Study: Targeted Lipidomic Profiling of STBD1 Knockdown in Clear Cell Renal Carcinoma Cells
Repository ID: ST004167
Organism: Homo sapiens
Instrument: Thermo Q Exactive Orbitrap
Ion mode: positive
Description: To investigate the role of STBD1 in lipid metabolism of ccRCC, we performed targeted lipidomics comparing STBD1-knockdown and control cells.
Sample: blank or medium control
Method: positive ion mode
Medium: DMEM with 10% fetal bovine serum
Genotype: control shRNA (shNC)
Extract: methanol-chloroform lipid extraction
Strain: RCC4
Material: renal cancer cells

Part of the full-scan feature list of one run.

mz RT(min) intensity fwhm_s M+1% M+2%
541.5388 8.94 5.1e5 6 - -
810.6003 8.96 3.9e6 12 47 16
742.5379 8.96 1.3e6 9 53 -
1477.1777 8.96 5.9e5 6 68 -
832.5831 8.99 6.4e5 16 52 -
772.5849 9.01 4.5e6 13 48 -
629.5503 9.01 4.9e5 6 45 -
794.5673 9.04 1.1e6 16 47 22
766.5382 9.07 1.9e6 8 46 -
711.5664 9.15 3.2e6 8 46 12
768.5899 9.15 2.5e6 11 47 -
790.5720 9.15 8.8e5 13 - -
718.5745 9.18 2.9e6 19 44 11
605.5505 9.20 2.3e6 10 41 8
794.6055 9.20 2.2e6 11 48 13
740.5565 9.20 8.7e5 18 44 -
816.5878 9.20 6.8e5 11 52 -
887.5619 9.20 5.5e5 10 48 19
865.5805 9.20 5.5e5 8 42 17
724.5275 9.23 5.9e6 10 45 12
746.5101 9.23 1.1e6 10 48 -
834.6007 9.26 2.2e6 10 50 -
856.5829 9.26 7.5e5 10 55 -
459.3022 9.26 5.2e5 8 34 -
750.5432 9.29 4.1e6 10 49 -
772.5261 9.31 7.6e5 11 53 -
731.6062 9.34 9.5e5 11 44 12
766.5723 9.34 7.6e5 11 38 -
858.5979 9.34 6.4e5 11 64 -
756.5514 9.39 4.4e6 9 44 -
824.5388 9.39 6.0e5 8 52 -
734.5693 9.42 2.1e7 11 44 12
744.5899 9.42 2.2e6 17 48 11
862.6320 9.44 3.3e6 8 58 16
850.5545 9.44 1.6e6 22 47 -
726.5425 9.44 1.4e6 8 44 12
798.5404 9.44 1.3e6 12 46 17
700.5275 9.44 8.6e5 8 52 11
798.5998 9.44 5.7e5 24 - -
1516.1305 9.44 4.7e5 6 82 73
